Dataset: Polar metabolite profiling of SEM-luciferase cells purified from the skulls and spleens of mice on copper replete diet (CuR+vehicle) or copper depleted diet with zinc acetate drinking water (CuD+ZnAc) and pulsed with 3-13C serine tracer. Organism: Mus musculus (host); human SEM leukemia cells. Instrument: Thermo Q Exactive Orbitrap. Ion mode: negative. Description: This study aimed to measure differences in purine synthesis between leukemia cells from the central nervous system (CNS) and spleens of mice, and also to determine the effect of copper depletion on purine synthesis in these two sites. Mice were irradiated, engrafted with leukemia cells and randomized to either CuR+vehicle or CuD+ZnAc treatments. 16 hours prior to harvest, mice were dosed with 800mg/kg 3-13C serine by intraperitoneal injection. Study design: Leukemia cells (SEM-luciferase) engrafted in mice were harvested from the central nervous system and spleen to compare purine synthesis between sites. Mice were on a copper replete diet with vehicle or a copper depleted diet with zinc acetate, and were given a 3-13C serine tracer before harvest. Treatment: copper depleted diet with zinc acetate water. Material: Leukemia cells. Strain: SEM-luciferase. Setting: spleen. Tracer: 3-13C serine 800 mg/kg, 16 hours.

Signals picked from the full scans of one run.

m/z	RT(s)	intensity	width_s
146.909	366	2.2e5	7
281.250	366	1.9e5	9
120.999	367	3.6e6	12
390.038	367	2.6e6	10
187.098	367	1.8e6	12
287.042	367	1.8e6	12
386.974	367	1.8e6	9
275.042	367	1.4e6	28
373.024	367	1.3e6	9
316.740	367	1.1e6	7
378.989	367	8.8e5	10
728.996	367	8.5e5	9
730.994	367	8.3e5	8
215.838	367	7.7e5	12
116.036	367	7.6e5	16
318.933	367	6.8e5	13
782.952	367	6.7e5	12
292.012	367	5.5e5	10
185.987	367	5.1e5	22
345.065	367	4.3e5	8
579.002	367	4.2e5	7
91.250	367	3.5e5	9
389.055	367	3.5e5	7
417.069	367	3.0e5	8
342.984	367	2.9e5	7
241.021	368	3.0e6	7
286.920	368	2.9e6	31
165.997	368	2.7e6	12
150.002	368	2.4e6	7
593.962	368	1.9e6	12
288.918	368	1.3e6	29
189.041	368	1.3e6	12
203.057	368	1.1e6	13
203.020	368	1.1e6	9
381.971	368	9.2e5	9
379.980	368	7.8e5	29
318.739	368	5.7e5	9
157.015	368	5.5e5	14
200.057	368	5.2e5	15
784.155	368	4.7e5	10
366.041	368	4.4e5	15
465.071	368	4.2e5	10
334.991	368	4.2e5	9
154.981	368	4.2e5	21
408.048	368	3.7e5	20
451.074	368	3.7e5	5
319.068	368	3.7e5	8
167.035	368	3.6e5	12
201.114	368	3.5e5	12
185.010	368	3.3e5	6
297.245	368	3.3e5	51
345.028	368	3.1e5	13
699.013	368	2.7e5	8
112.988	369	3.0e6	16
152.996	369	2.1e6	12
167.005	369	1.8e6	10
518.965	369	1.5e6	10
197.031	369	1.5e6	8
187.026	369	1.2e6	12
219.015	369	1.0e6	32
231.052	369	8.7e5	20
361.079	369	8.4e5	10
189.022	369	7.8e5	13
503.050	369	7.7e5	13
123.015	369	7.4e5	6
423.061	369	5.9e5	18
151.027	369	4.9e5	8
76.012	369	4.1e5	9
405.030	369	4.0e5	24
126.020	369	4.0e5	77
135.971	369	3.6e5	76
405.069	369	3.5e5	6
244.008	369	3.0e5	7
359.063	369	2.9e5	13
140.036	369	2.6e5	27
185.046	369	2.4e5	13
380.987	370	3.0e6	25
219.052	370	2.8e6	12
245.039	370	2.0e6	15
159.030	370	1.5e6	16
296.477	370	1.3e6	10
274.482	370	9.2e5	7
193.036	370	7.3e5	14
144.031	370	5.5e5	12
101.061	370	4.7e5	45
300.041	370	4.2e5	12
535.113	370	3.7e5	8
213.002	370	3.5e5	39
495.064	370	3.4e5	8
157.051	370	2.6e5	9
247.047	372	1.0e6	22
127.040	372	4.5e5	31
525.047	372	4.3e5	8
181.015	372	3.6e5	20
237.488	372	2.8e5	10
317.053	372	2.3e5	12
265.057	373	3.3e6	14
460.080	373	1.9e6	23
287.059	373	1.8e6	13
387.822	373	1.4e6	14
